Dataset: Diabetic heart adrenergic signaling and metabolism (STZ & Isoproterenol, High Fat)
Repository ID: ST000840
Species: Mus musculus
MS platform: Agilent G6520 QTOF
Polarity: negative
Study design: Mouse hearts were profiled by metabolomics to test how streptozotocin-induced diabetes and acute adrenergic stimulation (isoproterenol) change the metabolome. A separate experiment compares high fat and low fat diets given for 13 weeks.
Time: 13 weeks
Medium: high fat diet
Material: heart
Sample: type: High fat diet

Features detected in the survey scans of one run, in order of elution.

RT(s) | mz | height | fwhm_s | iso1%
148 | 916.561 | 9.8e2 | 6 | -
149 | 243.182 | 3.8e3 | 7 | -
149 | 610.380 | 3.1e3 | 5 | 40
149 | 442.262 | 2.3e3 | 8 | -
149 | 619.319 | 1.8e3 | 10 | -
149 | 524.324 | 1.1e3 | 6 | -
149 | 334.041 | 1.0e3 | 4 | -
150 | 634.357 | 4.1e3 | 8 | 38
150 | 590.289 | 4.0e3 | 11 | -
150 | 296.067 | 2.4e3 | 7 | -
150 | 332.043 | 1.9e3 | 10 | -
150 | 612.356 | 1.7e3 | 7 | -
150 | 418.254 | 1.5e3 | 5 | -
150 | 572.313 | 1.1e3 | 7 | -
150 | 420.235 | 9.7e2 | 7 | -
151 | 215.152 | 3.8e3 | 7 | -
151 | 431.199 | 2.4e3 | 8 | -
151 | 493.188 | 1.2e3 | 11 | -
151 | 545.286 | 1.1e3 | 8 | -
151 | 473.242 | 1.0e3 | 7 | -
152 | 616.273 | 2.1e3 | 6 | -
152 | 509.220 | 1.7e3 | 6 | -
152 | 521.220 | 1.6e3 | 5 | -
152 | 588.240 | 1.4e3 | 7 | -
152 | 391.261 | 1.2e3 | 11 | -
152 | 794.919 | 9.1e2 | 15 | -
152 | 894.911 | 8.5e2 | 11 | -
153 | 467.173 | 1.4e3 | 9 | -
154 | 112.038 | 2.3e3 | 7 | -
154 | 390.234 | 1.4e3 | 8 | -
154 | 366.187 | 9.4e2 | 7 | -
155 | 134.885 | 3.7e3 | 19 | -
155 | 263.030 | 2.5e3 | 13 | -
155 | 443.112 | 1.7e3 | 24 | -
155 | 390.229 | 1.3e3 | 8 | -
155 | 132.990 | 1.1e3 | 10 | -
155 | 480.948 | 8.9e2 | 9 | -
156 | 227.056 | 1.2e3 | 20 | -
156 | 850.484 | 1.0e3 | 11 | -
156 | 858.503 | 9.9e2 | 22 | -
156 | 116.955 | 9.7e2 | 19 | -
156 | 581.936 | 9.3e2 | 23 | -
156 | 519.090 | 8.7e2 | 20 | -
157 | 248.959 | 1.3e3 | 47 | -
157 | 430.956 | 1.0e3 | 17 | -
158 | 832.483 | 1.8e3 | 17 | -
158 | 136.882 | 1.3e3 | 18 | -
158 | 406.136 | 1.3e3 | 10 | -
158 | 498.908 | 1.2e3 | 5 | -
159 | 825.478 | 1.3e3 | 10 | -
159 | 176.036 | 9.4e2 | 23 | -
159 | 208.059 | 8.4e2 | 18 | -
160 | 834.484 | 1.4e3 | 19 | -
160 | 289.047 | 1.1e3 | 21 | -
161 | 602.292 | 2.1e3 | 9 | -
161 | 826.466 | 1.4e3 | 17 | -
161 | 802.530 | 1.2e3 | 28 | -
161 | 794.514 | 1.2e3 | 9 | -
161 | 833.485 | 1.0e3 | 16 | -
161 | 538.272 | 8.5e2 | 9 | -
162 | 810.467 | 1.4e3 | 12 | -
162 | 303.007 | 1.4e3 | 12 | -
162 | 168.970 | 1.3e3 | 12 | -
162 | 838.513 | 1.1e3 | 8 | 58
163 | 265.029 | 2.3e3 | 19 | -
163 | 514.273 | 2.2e3 | 10 | 36
163 | 824.483 | 1.8e3 | 12 | -
163 | 794.500 | 1.3e3 | 16 | -
163 | 852.485 | 1.2e3 | 16 | 45
163 | 255.075 | 1.2e3 | 12 | -
163 | 191.062 | 1.2e3 | 22 | -
163 | 870.486 | 8.4e2 | 18 | -
164 | 282.025 | 3.0e3 | 31 | -
164 | 159.092 | 9.7e2 | 12 | -
164 | 411.091 | 9.5e2 | 17 | -
165 | 172.947 | 2.4e3 | 72 | -
165 | 796.515 | 1.2e3 | 15 | -
165 | 269.039 | 1.0e3 | 13 | -
165 | 283.094 | 9.3e2 | 10 | -
166 | 301.005 | 3.0e3 | 15 | -
166 | 154.937 | 1.5e3 | 66 | -
166 | 302.049 | 1.4e3 | 30 | -
166 | 492.288 | 1.2e3 | 19 | -
167 | 200.044 | 2.7e3 | 28 | -
167 | 495.097 | 2.5e3 | 14 | 25
167 | 112.042 | 2.4e3 | 23 | -
167 | 322.978 | 1.8e3 | 14 | -
167 | 277.108 | 1.0e3 | 18 | -
167 | 330.962 | 8.7e2 | 13 | -
167 | 886.503 | 8.4e2 | 8 | -
168 | 401.083 | 2.6e3 | 16 | -
168 | 289.122 | 8.8e2 | 21 | -
169 | 598.188 | 2.6e3 | 13 | -
169 | 640.168 | 1.7e3 | 11 | -
169 | 152.026 | 1.7e3 | 24 | -
169 | 552.287 | 1.1e3 | 12 | -
169 | 269.044 | 9.7e2 | 14 | -
169 | 604.197 | 9.2e2 | 12 | -
170 | 326.093 | 1.5e3 | 27 | -
170 | 586.230 | 1.4e3 | 11 | -
170 | 642.171 | 1.4e3 | 9 | 32
170 | 266.077 | 9.4e2 | 19 | -
171 | 546.237 | 4.5e3 | 13 | 36
171 | 600.196 | 2.2e3 | 12 | -
171 | 578.311 | 1.5e3 | 9 | -
171 | 1019.569 | 1.4e3 | 12 | 49
171 | 555.316 | 1.0e3 | 12 | -
171 | 574.188 | 8.3e2 | 14 | -
172 | 329.232 | 3.8e3 | 11 | 32
172 | 560.221 | 3.1e3 | 10 | 31
172 | 578.227 | 2.5e3 | 10 | 30
172 | 214.036 | 2.2e3 | 17 | -
172 | 606.259 | 2.2e3 | 8 | 36
172 | 523.240 | 1.8e3 | 7 | -
172 | 1087.481 | 1.1e3 | 8 | 54
172 | 266.074 | 9.3e2 | 20 | -
172 | 548.253 | 9.2e2 | 8 | -
173 | 1047.521 | 3.0e3 | 7 | 54
173 | 391.267 | 1.2e3 | 33 | -
173 | 790.300 | 9.6e2 | 13 | -
173 | 768.317 | 8.9e2 | 7 | 61
174 | 558.215 | 3.8e3 | 16 | 36
174 | 474.258 | 2.9e3 | 6 | -
174 | 479.163 | 2.1e3 | 7 | -
174 | 968.460 | 1.8e3 | 8 | 70
174 | 946.480 | 1.7e3 | 7 | 47
174 | 236.017 | 1.0e3 | 23 | -
175 | 987.546 | 2.5e3 | 8 | -
175 | 1023.513 | 1.3e3 | 9 | 57
175 | 305.230 | 9.4e2 | 10 | -
175 | 1009.537 | 9.1e2 | 7 | 95
175 | 665.273 | 9.1e2 | 8 | -
176 | 300.183 | 2.3e3 | 6 | -
176 | 280.220 | 2.2e3 | 19 | -
176 | 989.557 | 1.6e3 | 10 | 61
176 | 351.203 | 1.5e3 | 10 | -
176 | 179.170 | 1.4e3 | 10 | -
176 | 520.231 | 1.2e3 | 8 | -
176 | 1029.556 | 1.1e3 | 11 | 56
176 | 886.518 | 9.6e2 | 21 | -
176 | 250.129 | 8.4e2 | 7 | -
177 | 395.232 | 1.8e3 | 8 | -
177 | 179.167 | 1.4e3 | 12 | -
177 | 298.171 | 1.1e3 | 8 | -
177 | 862.498 | 9.4e2 | 17 | -
177 | 484.269 | 8.7e2 | 5 | -
178 | 979.540 | 3.7e3 | 11 | -
178 | 300.185 | 2.9e3 | 11 | -
178 | 321.193 | 2.5e3 | 9 | -
178 | 520.240 | 1.4e3 | 17 | -
178 | 177.154 | 1.0e3 | 11 | -
179 | 412.947 | 4.7e3 | 8 | -
179 | 977.526 | 3.8e3 | 9 | 57
179 | 953.525 | 2.0e3 | 12 | 65
179 | 140.007 | 2.0e3 | 14 | -
179 | 937.534 | 1.6e3 | 13 | 64
179 | 680.326 | 8.9e2 | 7 | -
180 | 307.178 | 3.1e3 | 8 | -
180 | 506.302 | 3.0e3 | 16 | 37
180 | 337.188 | 3.0e3 | 8 | 20
180 | 381.218 | 2.4e3 | 9 | 29
180 | 168.977 | 2.2e3 | 10 | -
180 | 560.233 | 2.0e3 | 5 | -
180 | 498.239 | 1.9e3 | 16 | -
180 | 941.562 | 1.6e3 | 11 | 54
180 | 435.193 | 1.5e3 | 10 | -
180 | 458.244 | 1.3e3 | 14 | -
180 | 999.529 | 1.3e3 | 9 | -
180 | 965.561 | 1.2e3 | 12 | 64
180 | 722.337 | 1.2e3 | 11 | 43
180 | 552.199 | 1.1e3 | 10 | -
181 | 474.242 | 3.4e3 | 14 | 33
181 | 955.540 | 3.3e3 | 12 | -
181 | 241.060 | 2.7e3 | 12 | -
181 | 943.578 | 2.6e3 | 10 | 51
181 | 945.590 | 2.1e3 | 13 | 55
181 | 915.546 | 1.9e3 | 10 | 50
181 | 367.210 | 1.8e3 | 11 | -
181 | 562.285 | 1.6e3 | 17 | -
181 | 929.532 | 1.4e3 | 9 | 52
181 | 323.172 | 1.4e3 | 8 | -
181 | 944.573 | 1.2e3 | 11 | -
181 | 490.304 | 1.1e3 | 11 | -
181 | 889.528 | 1.1e3 | 11 | -
181 | 313.084 | 1.0e3 | 16 | -
181 | 964.575 | 9.4e2 | 6 | -
181 | 164.054 | 9.2e2 | 51 | -
181 | 469.260 | 9.2e2 | 8 | -
181 | 513.293 | 9.2e2 | 5 | -
181 | 985.581 | 8.5e2 | 9 | -
182 | 534.218 | 2.3e3 | 11 | 37
182 | 141.008 | 1.2e3 | 72 | -
182 | 451.272 | 1.1e3 | 12 | -
182 | 696.321 | 8.9e2 | 11 | -
182 | 269.231 | 8.5e2 | 7 | -
183 | 933.558 | 4.7e3 | 11 | 50
183 | 917.563 | 3.4e3 | 12 | 53
183 | 931.546 | 2.4e3 | 10 | 55
183 | 724.348 | 2.1e3 | 12 | 45
183 | 494.221 | 2.0e3 | 14 | -
183 | 512.211 | 1.4e3 | 16 | -
183 | 518.247 | 1.2e3 | 15 | -
183 | 486.273 | 1.0e3 | 16 | -
183 | 905.525 | 9.9e2 | 9 | -
183 | 377.221 | 9.8e2 | 4 | -
183 | 535.215 | 9.1e2 | 9 | -
183 | 158.108 | 8.3e2 | 14 | -
184 | 353.185 | 3.9e3 | 6 | 23
184 | 983.567 | 2.9e3 | 11 | 60
184 | 475.247 | 1.2e3 | 10 | -
184 | 496.221 | 9.5e2 | 13 | -
184 | 455.260 | 9.4e2 | 12 | -
185 | 450.254 | 3.7e3 | 9 | -
185 | 397.208 | 2.4e3 | 9 | -
185 | 554.221 | 2.2e3 | 16 | -
185 | 223.071 | 2.1e3 | 39 | -
185 | 318.965 | 1.7e3 | 7 | -
185 | 443.113 | 1.7e3 | 20 | -
185 | 441.232 | 1.5e3 | 7 | -
185 | 598.199 | 1.0e3 | 13 | -
185 | 431.093 | 9.5e2 | 18 | -
185 | 146.018 | 8.9e2 | 72 | -
185 | 511.338 | 8.4e2 | 11 | -
186 | 279.146 | 4.3e3 | 9 | -
186 | 510.213 | 4.1e3 | 14 | -
186 | 554.311 | 1.7e3 | 15 | -
186 | 596.199 | 1.4e3 | 17 | -
186 | 759.533 | 1.1e3 | 21 | -
186 | 116.957 | 9.2e2 | 15 | -
186 | 735.492 | 8.8e2 | 24 | -
186 | 485.261 | 8.5e2 | 8 | -
187 | 349.188 | 3.6e3 | 9 | 24
187 | 583.244 | 2.5e3 | 8 | -
187 | 213.112 | 2.2e3 | 36 | -
187 | 426.949 | 1.5e3 | 9 | -
187 | 143.035 | 1.5e3 | 25 | -
187 | 233.063 | 1.1e3 | 33 | -
187 | 578.285 | 8.8e2 | 6 | -
188 | 407.141 | 9.4e2 | 16 | -
188 | 272.153 | 9.3e2 | 9 | -
189 | 509.195 | 1.3e3 | 9 | -
189 | 511.218 | 1.0e3 | 16 | -
190 | 709.346 | 2.2e3 | 9 | 53
190 | 269.039 | 1.3e3 | 20 | -
190 | 806.495 | 1.2e3 | 14 | -
190 | 446.351 | 8.5e2 | 15 | -
191 | 569.229 | 3.6e3 | 9 | 32
191 | 268.968 | 3.5e3 | 8 | -
191 | 287.146 | 3.5e3 | 39 | 22
191 | 60.988 | 8.7e2 | 32 | -
192 | 263.102 | 1.9e3 | 32 | -
192 | 558.305 | 1.6e3 | 26 | -
192 | 271.084 | 1.0e3 | 16 | -
192 | 258.907 | 9.8e2 | 17 | -
192 | 834.490 | 9.5e2 | 33 | -
192 | 641.523 | 9.2e2 | 19 | -
193 | 556.263 | 1.3e3 | 13 | -
193 | 815.476 | 1.2e3 | 11 | -
194 | 555.216 | 1.9e3 | 13 | -
194 | 289.124 | 1.8e3 | 29 | -
194 | 492.320 | 1.6e3 | 17 | -
194 | 328.176 | 1.6e3 | 12 | -
195 | 168.055 | 2.5e3 | 28 | -
195 | 383.125 | 2.2e3 | 9 | -
195 | 791.500 | 1.2e3 | 14 | -
195 | 812.484 | 1.1e3 | 50 | 60
196 | 110.028 | 2.2e3 | 35 | -
196 | 913.536 | 1.4e3 | 38 | -
196 | 247.033 | 9.1e2 | 12 | -
196 | 802.520 | 8.6e2 | 14 | -
197 | 260.058 | 1.2e3 | 7 | -
197 | 197.018 | 8.8e2 | 17 | -
198 | 369.106 | 2.3e3 | 12 | -
198 | 914.522 | 1.5e3 | 17 | -
198 | 337.079 | 1.2e3 | 33 | -
198 | 418.277 | 1.1e3 | 12 | -
198 | 434.219 | 8.8e2 | 11 | -
199 | 912.537 | 2.0e3 | 21 | -
199 | 530.279 | 1.2e3 | 40 | -
199 | 744.513 | 1.1e3 | 24 | 38
199 | 223.017 | 9.5e2 | 15 | -
200 | 841.476 | 3.9e3 | 14 | 61
200 | 184.005 | 1.2e3 | 13 | -
200 | 750.510 | 1.1e3 | 11 | -
200 | 337.162 | 9.3e2 | 10 | -
201 | 838.510 | 4.0e3 | 67 | 55
201 | 816.493 | 1.6e3 | 18 | -
201 | 407.140 | 1.0e3 | 9 | -
201 | 794.510 | 8.7e2 | 16 | -
201 | 915.523 | 8.5e2 | 16 | -
202 | 399.235 | 2.8e3 | 11 | -
202 | 278.041 | 1.7e3 | 36 | -
202 | 307.144 | 1.3e3 | 9 | -
202 | 410.216 | 1.2e3 | 11 | -
203 | 243.055 | 3.1e3 | 31 | -
203 | 275.153 | 1.8e3 | 11 | -
203 | 443.110 | 1.5e3 | 21 | -
203 | 791.486 | 1.4e3 | 11 | -
203 | 355.093 | 8.7e2 | 12 | -
203 | 849.566 | 8.3e2 | 49 | -
204 | 143.027 | 1.8e3 | 79 | -
204 | 513.307 | 8.9e2 | 11 | -
204 | 256.046 | 8.9e2 | 28 | -
205 | 445.347 | 4.2e3 | 26 | -
205 | 862.522 | 2.8e3 | 43 | -
205 | 151.051 | 1.5e3 | 48 | -
205 | 512.298 | 1.0e3 | 24 | -
205 | 400.240 | 9.7e2 | 9 | -
205 | 604.543 | 8.9e2 | 21 | -
206 | 620.572 | 1.7e3 | 55 | 49
206 | 269.042 | 1.1e3 | 9 | -
206 | 788.487 | 1.1e3 | 15 | -
206 | 802.521 | 1.0e3 | 6 | 49
207 | 743.507 | 2.9e3 | 20 | -
207 | 406.139 | 2.3e3 | 62 | -
207 | 544.292 | 9.6e2 | 25 | -
208 | 863.528 | 1.6e3 | 42 | -
208 | 309.137 | 1.4e3 | 13 | -
208 | 114.024 | 1.2e3 | 9 | -
208 | 218.023 | 1.0e3 | 17 | -
208 | 461.340 | 9.9e2 | 24 | -
208 | 116.959 | 9.3e2 | 10 | -
208 | 685.560 | 9.1e2 | 35 | -
209 | 260.056 | 1.5e3 | 42 | -
209 | 407.137 | 1.2e3 | 21 | -
209 | 253.078 | 1.1e3 | 8 | -
209 | 537.355 | 1.1e3 | 25 | -
209 | 227.186 | 9.7e2 | 25 | -
209 | 644.530 | 9.6e2 | 56 | -
209 | 606.557 | 8.9e2 | 53 | -
210 | 646.583 | 1.3e3 | 21 | -
211 | 353.251 | 2.8e3 | 12 | -
211 | 861.514 | 2.2e3 | 21 | -
211 | 599.206 | 2.1e3 | 69 | -
211 | 289.046 | 9.5e2 | 12 | -
211 | 858.500 | 9.4e2 | 18 | -
211 | 680.588 | 9.4e2 | 22 | -
212 | 351.237 | 2.4e3 | 13 | 27
212 | 828.517 | 2.3e3 | 25 | -
212 | 383.277 | 1.4e3 | 14 | -
213 | 815.506 | 3.4e3 | 34 | -
213 | 258.060 | 3.2e3 | 57 | -
213 | 271.088 | 1.4e3 | 31 | -
213 | 209.071 | 9.4e2 | 9 | -
213 | 208.059 | 8.7e2 | 61 | -
214 | 860.511 | 3.8e3 | 23 | -
214 | 900.538 | 2.4e3 | 31 | 57
214 | 92.921 | 9.0e2 | 41 | -
215 | 874.526 | 2.1e3 | 29 | 60
216 | 243.052 | 2.7e3 | 6 | -
216 | 176.034 | 1.4e3 | 74 | -
216 | 986.561 | 1.1e3 | 24 | 73
216 | 212.075 | 9.5e2 | 24 | -
216 | 554.317 | 9.3e2 | 8 | 58
217 | 222.085 | 4.4e3 | 54 | -
217 | 391.239 | 1.2e3 | 8 | -
217 | 778.504 | 1.1e3 | 29 | -
218 | 157.026 | 4.0e3 | 31 | -
218 | 922.457 | 2.0e3 | 33 | 62
218 | 114.023 | 1.8e3 | 34 | -
218 | 829.519 | 1.3e3 | 33 | -
218 | 385.290 | 1.3e3 | 10 | -
218 | 479.152 | 1.1e3 | 23 | -
218 | 132.083 | 9.4e2 | 26 | -
219 | 193.112 | 1.3e3 | 15 | -
219 | 733.370 | 1.2e3 | 12 | -
219 | 959.608 | 1.2e3 | 25 | -
219 | 1162.790 | 1.0e3 | 16 | -
219 | 497.376 | 9.2e2 | 14 | -
219 | 893.529 | 9.0e2 | 21 | -
220 | 271.093 | 1.2e3 | 11 | -
220 | 95.007 | 1.1e3 | 30 | -
220 | 121.093 | 8.9e2 | 15 | -
220 | 149.123 | 8.8e2 | 15 | -
220 | 415.217 | 8.6e2 | 6 | -
221 | 135.109 | 2.1e3 | 15 | -
221 | 175.138 | 2.0e3 | 14 | -
221 | 349.201 | 1.9e3 | 13 | -
222 | 191.168 | 2.9e3 | 16 | -
222 | 409.216 | 2.8e3 | 15 | -
222 | 369.223 | 1.8e3 | 20 | 37
222 | 677.430 | 1.2e3 | 12 | 59
223 | 310.135 | 3.1e3 | 36 | -
223 | 1160.776 | 3.0e3 | 10 | 62
223 | 229.182 | 2.2e3 | 17 | 27
223 | 411.214 | 1.9e3 | 10 | -
223 | 361.292 | 1.8e3 | 5 | -
223 | 788.500 | 1.3e3 | 46 | -
223 | 219.125 | 1.3e3 | 15 | -
223 | 413.235 | 1.0e3 | 12 | -
223 | 925.463 | 1.0e3 | 19 | -
223 | 762.482 | 9.1e2 | 33 | -
223 | 247.035 | 8.8e2 | 9 | -
223 | 161.123 | 8.4e2 | 10 | -
224 | 848.555 | 1.3e3 | 7 | -
224 | 850.544 | 1.2e3 | 14 | -
224 | 410.131 | 1.0e3 | 20 | -
224 | 387.304 | 1.0e3 | 14 | -
224 | 681.458 | 1.0e3 | 12 | -
224 | 818.489 | 8.9e2 | 5 | -
